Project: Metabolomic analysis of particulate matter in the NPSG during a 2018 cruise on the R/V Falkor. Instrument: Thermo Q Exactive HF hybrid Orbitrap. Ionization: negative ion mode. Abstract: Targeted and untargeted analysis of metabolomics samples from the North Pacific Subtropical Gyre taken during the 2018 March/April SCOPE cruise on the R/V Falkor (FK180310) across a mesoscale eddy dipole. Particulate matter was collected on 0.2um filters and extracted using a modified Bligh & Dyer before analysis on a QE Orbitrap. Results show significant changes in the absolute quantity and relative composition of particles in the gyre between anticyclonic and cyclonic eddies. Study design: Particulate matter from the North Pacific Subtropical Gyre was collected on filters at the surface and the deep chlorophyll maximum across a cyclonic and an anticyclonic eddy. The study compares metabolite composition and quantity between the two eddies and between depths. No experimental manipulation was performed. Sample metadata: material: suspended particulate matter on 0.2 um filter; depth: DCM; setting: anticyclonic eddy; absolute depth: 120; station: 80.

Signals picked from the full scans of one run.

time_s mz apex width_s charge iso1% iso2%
772 130.040 4.2e5 4 - - -
772 107.024 4.2e5 3 - - -
772 163.062 4.1e5 5 - - -
772 123.055 3.5e5 19 - - -
772 150.066 3.5e5 5 - - -
772 95.024 2.9e5 15 - - -
772 133.051 2.6e5 12 - - -
772 162.067 2.6e5 5 - - -
772 147.067 2.4e5 5 - - -
772 177.077 2.1e5 5 - - -
772 146.071 1.9e5 14 - - -
772 121.040 1.6e5 16 - - -
773 176.932 2.6e5 5 - - -
774 60.984 7.0e5 6 - - -
774 256.877 3.4e5 5 - - -
775 95.983 4.7e5 6 - - -
775 283.264 3.5e5 193 - - -
775 61.027 2.8e5 12 - - -
776 140.976 6.6e5 7 - - -
776 123.901 3.7e5 22 - - -
777 336.834 4.3e5 5 - - -
777 61.036 2.7e5 8 - - -
778 227.320 5.6e5 6 - - -
778 627.790 4.9e5 20 - - -
780 96.923 4.3e5 26 - - -
782 97.010 5.7e5 5 - - -
782 294.891 4.7e5 24 - - -
783 100.959 6.7e5 34 - - -
785 527.826 6.3e5 18 - - -
785 620.851 5.3e5 13 - - -
785 644.817 3.6e5 15 - - -
786 548.746 3.8e5 35 - - -
787 428.810 5.6e5 26 - - -
787 194.228 3.0e5 9 - - -
788 332.838 7.0e5 24 - - -
788 390.863 5.5e5 19 - - -
788 407.889 5.4e5 13 - - -
789 227.317 7.0e5 16 - - -
789 505.856 6.7e5 17 - - -
790 198.919 6.5e5 26 - - -
790 60.957 3.5e5 7 - - -
791 97.047 5.9e5 24 - - -
792 98.966 7.0e5 39 - - -
792 60.869 5.0e5 31 - - -
792 198.927 4.8e5 26 - - -
792 512.796 4.4e5 16 - - -
792 96.994 3.7e5 13 - - -
793 218.905 5.5e5 35 - - -
795 227.319 4.9e5 19 - - -
795 97.207 3.3e5 6 - - -
796 536.763 2.1e5 5 - - -
798 252.874 4.3e5 25 - - -
798 156.903 2.4e5 9 - - -
799 129.055 2.5e5 6 - - -
800 255.233 3.8e5 108 - - -
800 157.123 2.5e5 13 - - -
801 97.965 3.8e5 8 - - -
801 512.796 2.8e5 11 - - -
803 60.869 5.8e5 8 - - -
805 80.964 3.8e5 31 - - -
805 61.027 3.2e5 24 - - -
807 161.081 2.9e5 10 - - -
808 123.901 4.7e5 27 - - -
809 87.044 2.4e5 57 - - -
809 435.801 2.3e5 9 - - -
809 214.070 5.4e5 416 - - -
809 60.957 2.8e5 33 - - -
810 68.013 4.1e5 17 - - -
811 65.013 6.7e5 13 - - -
811 91.029 6.6e5 12 - - -
811 434.800 6.1e5 44 - - -
811 60.869 5.7e5 5 - - -
811 134.035 3.8e5 23 - - -
811 82.040 3.5e5 8 - - -
811 283.264 3.2e5 113 - - -
811 65.997 2.9e5 7 - - -
811 254.871 2.7e5 13 - - -
812 61.115 6.0e5 10 - - -
812 97.965 2.8e5 7 - - -
812 339.905 2.4e5 5 - - -
812 262.903 2.2e5 7 - - -
812 195.629 1.6e5 9 - - -
814 60.870 6.8e5 5 - - -
814 61.115 6.6e5 9 - - -
814 131.035 6.3e5 4 - - -
814 157.051 5.1e5 9 - - -
814 148.051 5.0e5 14 - - -
814 163.062 4.7e5 5 - - -
814 136.051 4.2e5 11 - - -
814 150.066 4.1e5 19 - - -
814 118.040 3.2e5 8 - - -
814 107.024 3.0e5 10 - - -
814 138.066 2.3e5 8 - - -
815 81.045 2.8e5 16 - - -
815 78.918 1.4e5 10 - - -
816 256.877 4.3e5 25 - - -
816 157.123 2.5e5 7 - - -
817 254.894 1.6e5 19 - - -
818 97.030 1.9e5 7 - - -
819 96.714 5.1e5 5 - - -
819 103.998 4.0e5 22 - - -
819 164.934 3.3e5 22 - - -
819 105.045 2.5e5 5 - - -
820 129.055 2.5e5 68 - - -
821 336.846 2.6e5 24 - - -
821 61.036 2.0e5 68 - - -
821 85.028 1.5e5 51 - - -
822 336.834 4.7e5 41 - - -
823 93.033 3.0e5 19 - - -
823 258.874 1.6e5 15 - - -
825 114.935 2.9e5 65 - - -
825 61.027 2.6e5 25 - - -
826 96.908 4.1e5 19 - - -
828 91.021 2.2e5 60 - - -
828 61.009 1.6e5 10 - - -
828 116.933 1.4e5 7 - - -
828 272.855 1.3e5 12 - - -
828 87.008 3.2e5 48 - - -
829 143.107 2.7e5 61 - - -
831 61.017 5.4e5 12 - - -
831 177.077 1.2e5 6 - - -
832 176.932 4.4e5 25 - - -
832 156.903 4.0e5 5 - - -
832 249.970 2.2e5 56 - - -
832 289.129 1.6e5 8 - - -
832 215.092 1.4e5 10 - - -
834 60.974 1.7e5 30 - - -
834 129.018 1.5e5 41 - - -
834 137.035 1.2e5 12 - - -
835 98.966 5.2e5 5 - - -
835 161.081 1.9e5 22 - - -
835 105.959 1.8e5 15 - - -
835 210.908 1.7e5 27 - - -
835 89.023 1.5e5 13 - - -
835 125.035 1.4e5 8 - - -
836 66.009 2.7e5 10 - - -
836 111.055 1.7e5 10 - - -
837 96.977 2.1e5 20 - - -
837 125.899 1.3e5 24 - - -
838 88.987 2.6e5 53 - - -
838 108.019 1.9e5 7 - - -
838 121.028 1.5e5 59 - - -
838 196.927 1.1e5 19 - - -
838 436.798 1.0e5 7 - - -
839 61.009 1.5e5 32 - - -
839 116.933 1.5e5 80 - - -
839 196.885 1.3e5 20 - - -
839 258.875 9.0e4 13 - - -
840 60.870 5.2e5 5 - - -
840 129.091 1.5e5 126 - - -
841 133.984 2.7e5 12 - - -
841 95.951 1.0e5 6 - - -
842 237.124 8.3e4 7 - - -
843 135.970 1.9e5 32 - - -
844 97.065 1.1e5 5 - - -
844 252.915 8.4e4 7 - - -
847 157.015 1.6e5 15 - - -
847 219.087 1.1e5 15 - - -
848 92.024 7.0e5 5 - - -
848 136.051 7.0e5 5 - - -
848 82.029 6.4e5 5 - - -
848 148.051 6.3e5 5 - - -
848 122.035 6.2e5 5 - - -
848 163.062 5.6e5 5 - - -
848 134.035 5.4e5 5 - - -
848 65.997 4.7e5 4 - - -
848 60.870 4.5e5 8 - - -
848 82.040 4.4e5 5 - - -
848 131.035 4.3e5 6 - - -
848 123.055 4.2e5 5 - - -
848 110.035 4.0e5 7 - - -
848 107.024 3.8e5 5 - - -
848 186.078 3.1e5 5 - - -
848 95.024 2.9e5 5 - - -
848 125.035 2.8e5 6 - - -
848 80.916 2.8e5 32 - - -
848 99.019 2.6e5 10 - - -
848 121.040 2.5e5 5 - - -
848 96.911 2.4e5 9 - - -
848 97.040 2.4e5 4 - - -
848 94.913 2.3e5 14 - - -
848 137.035 2.2e5 5 - - -
848 146.035 1.6e5 9 - - -
848 119.024 1.5e5 14 - - -
848 61.009 1.5e5 30 - - -
848 100.039 1.4e5 7 - - -
848 96.056 1.2e5 8 - - -
848 120.019 1.0e5 7 - - -
849 81.045 4.2e5 5 - - -
849 78.918 2.6e5 6 - - -
849 243.124 1.2e5 21 - - -
849 134.960 1.1e5 36 - - -
850 73.028 2.6e5 66 - - -
851 61.027 2.6e5 45 - - -
852 289.129 1.1e5 12 - - -
852 89.023 1.0e5 12 - - -
854 61.027 2.5e5 45 - - -
854 60.978 1.1e5 8 - - -
855 213.149 1.1e5 17 - - -
856 101.023 1.1e5 19 - - -
857 314.865 5.9e5 4 - - -
857 115.075 3.8e5 83 - - -
857 218.894 2.3e5 7 - - -
857 143.070 1.2e5 32 - - -
858 92.959 1.9e5 53 - - -
858 231.088 9.0e4 19 - - -
858 103.003 8.7e4 11 - - -
859 61.004 1.9e5 12 - - -
859 61.037 1.2e5 6 - - -
859 125.899 7.8e4 8 - - -
860 128.967 1.2e5 41 - - -
860 155.070 8.8e4 15 - - -
861 196.928 1.6e5 28 - - -
861 199.170 2.5e5 48 - - -
861 213.149 1.4e5 24 - - -
861 97.065 1.1e5 19 - - -
862 131.035 6.9e5 6 - - -
862 120.056 6.9e5 7 - - -
862 163.062 6.1e5 6 - - -
862 121.051 6.0e5 6 - - -
862 122.035 5.6e5 9 - - -
862 105.045 5.5e5 9 - - -
862 171.067 5.0e5 9 - - -
862 133.051 5.0e5 4 - - -
862 90.009 4.5e5 6 - - -
862 159.067 4.4e5 4 - - -
862 107.043 4.1e5 6 - - -
862 175.062 3.7e5 4 - - -
862 189.078 3.5e5 6 - - -
862 147.067 3.4e5 4 - - -
862 187.062 3.4e5 4 - - -
862 121.040 3.1e5 6 - - -
862 160.051 2.9e5 14 - - -
862 146.035 2.8e5 4 - - -
862 149.046 2.6e5 11 - - -
862 173.045 2.6e5 24 - - -
862 144.056 2.5e5 13 - - -
862 202.073 2.5e5 6 - - -
862 116.024 2.4e5 3 - - -
862 201.077 2.2e5 6 - - -
862 173.082 2.1e5 8 - - -
862 172.062 2.0e5 9 - - -
862 133.040 2.0e5 8 - - -
862 216.089 1.9e5 12 - - -
862 164.046 1.8e5 9 - - -
862 146.071 1.7e5 24 - - -
862 191.056 1.7e5 12 - - -
862 161.046 1.6e5 20 - - -
862 111.019 1.4e5 9 - - -
862 166.061 1.3e5 9 - - -
862 94.029 1.3e5 9 - - -
862 123.019 1.2e5 8 - - -
862 60.978 1.0e5 6 - - -
862 238.879 7.6e4 10 - - -
862 233.103 7.5e4 12 - - -
863 194.930 3.1e5 75 - - -
866 60.967 5.4e5 15 - - -
866 60.869 4.2e5 7 - - -
866 277.130 2.0e5 99 - - -
868 61.017 4.6e5 17 - - -
868 289.130 1.1e5 16 - - -
868 240.871 1.1e5 10 - - -
869 116.927 3.4e5 32 - - -
869 213.073 1.1e5 6 - - -
869 237.871 6.5e4 8 - - -
870 149.994 8.8e4 14 - - -
871 60.978 1.5e5 12 - - -
873 76.969 2.9e5 62 - - -
873 60.974 1.6e5 25 - - -
873 147.029 1.4e5 63 - - -
874 166.054 1.2e5 48 - - -
874 192.972 1.2e5 15 - - -
875 99.044 1.7e5 63 - - -
877 259.119 1.3e5 64 - - -
877 136.076 7.3e4 11 - - -
877 213.073 9.7e4 9 - - -
877 113.060 8.0e4 8 - - -
878 339.904 2.3e5 65 - - -
879 125.899 1.3e5 77 - - -
880 65.013 6.8e5 7 - - -
880 206.952 1.0e5 7 - - -
880 172.062 1.0e5 9 - - -
880 156.942 8.9e4 11 - - -
881 89.023 9.1e4 12 - - -
881 128.034 9.0e4 42 - - -
882 60.869 5.1e5 12 - - -
882 171.138 7.6e4 9 - - -
883 129.018 1.3e5 96 - - -
884 140.965 2.8e5 42 - - -
884 60.978 1.6e5 21 - - -
884 231.088 7.1e4 8 - - -
884 149.994 6.3e4 5 - - -
885 227.315 1.9e5 52 - - -
887 114.935 2.8e5 64 - - -
888 60.982 6.6e5 17 - - -
888 143.070 1.2e5 53 - - -
888 219.087 1.1e5 9 - - -
889 61.009 1.7e5 34 - - -
889 192.972 1.2e5 16 - - -
889 194.905 9.1e4 9 - - -
890 64.000 1.2e5 8 - - -
890 156.942 1.1e5 22 - - -
890 61.027 2.3e5 27 - - -
892 97.065 7.9e4 4 - - -
892 171.067 6.2e5 4 - - -
892 159.067 4.8e5 4 - - -
892 187.062 3.1e5 6 - - -
892 172.062 2.8e5 7 - - -
892 177.077 2.8e5 3 - - -
892 146.071 2.6e5 7 - - -
892 202.073 2.6e5 22 - - -
892 60.957 2.4e5 8 - - -
892 94.913 2.2e5 17 - - -
892 146.035 2.1e5 5 - - -
892 198.078 1.9e5 11 - - -
892 89.013 1.9e5 9 - - -
892 96.911 1.7e5 9 - - -
892 96.056 1.6e5 11 - - -
892 84.008 1.3e5 26 - - -
892 190.073 1.2e5 15 - - -
893 87.019 9.3e4 15 - - -
894 117.019 8.8e4 5 - - -
894 196.927 8.2e4 13 - - -
895 61.004 1.8e5 22 - - -
897 116.927 3.8e5 33 - - -
897 144.056 2.7e5 18 - - -
897 225.089 1.0e5 9 - - -
897 289.130 9.2e4 12 - - -
898 105.045 6.8e5 7 - - -
898 90.009 4.3e5 6 - - -
898 147.067 2.7e5 14 - - -
898 185.082 1.4e5 38 - - -
899 130.040 5.9e5 13 - - -
899 157.051 5.3e5 6 - - -
899 175.062 5.0e5 7 - - -
899 186.078 4.3e5 8 - - -
899 162.066 3.8e5 7 - - -
899 160.051 2.6e5 8 - - -
899 116.024 2.5e5 7 - - -
899 133.040 2.3e5 16 - - -
899 198.078 2.1e5 9 - - -
899 174.067 1.8e5 9 - - -
899 200.094 1.4e5 9 - - -
899 61.010 1.3e5 28 - - -
899 213.089 1.1e5 5 - - -
899 214.080 8.9e4 5 - - -
900 172.976 1.0e5 12 - - -
901 121.051 7.0e5 7 - - -
901 82.029 6.7e5 7 - - -
901 118.040 6.1e5 6 - - -
901 107.024 5.8e5 7 - - -
901 82.040 5.7e5 4 - - -
901 123.055 5.7e5 7 - - -
901 65.997 5.5e5 6 - - -
901 110.035 5.4e5 6 - - -
901 150.066 5.2e5 8 - - -
901 133.051 5.2e5 7 - - -
901 108.019 4.8e5 6 - - -
901 93.008 4.7e5 6 - - -
901 124.051 4.3e5 7 - - -
901 86.024 4.1e5 6 - - -
901 121.040 4.1e5 6 - - -
901 189.078 3.9e5 7 - - -
901 111.055 3.8e5 4 - - -
901 97.040 3.7e5 4 - - -
901 98.024 3.3e5 9 - - -
901 99.019 3.2e5 4 - - -
901 125.035 3.1e5 12 - - -
901 177.077 3.1e5 11 - - -
901 161.046 2.9e5 7 - - -
901 111.019 2.5e5 6 - - -
901 119.024 2.3e5 21 - - -
901 216.089 1.8e5 6 - - -
901 152.046 1.6e5 10 - - -
901 203.093 1.5e5 31 - - -
901 166.061 1.5e5 22 - - -
901 191.056 1.5e5 13 - - -
901 150.030 1.4e5 11 - - -
901 191.093 1.3e5 5 - - -
901 178.062 1.3e5 7 - - -
901 85.028 1.1e5 31 - - -
902 128.034 8.6e4 9 - - -
902 227.316 1.9e5 25 - - -
902 252.921 1.6e5 64 - - -
903 80.011 1.1e5 15 - - -
904 95.979 1.5e5 50 - - -
904 61.010 1.2e5 5 - - -
905 166.054 1.3e5 24 - - -
906 95.024 3.4e5 5 - - -
906 100.039 1.2e5 16 - - -
906 113.035 1.1e5 17 - - -
907 219.087 9.5e4 16 - - -
908 171.138 1.6e5 28 - - -
908 96.008 8.7e4 11 - - -
909 227.318 1.5e5 9 - - -
909 273.135 8.9e4 9 - - -
912 164.046 1.0e5 12 - - -
913 60.974 1.5e5 7 - - -
913 61.017 2.2e5 19 - - -
913 213.149 1.2e5 36 - - -
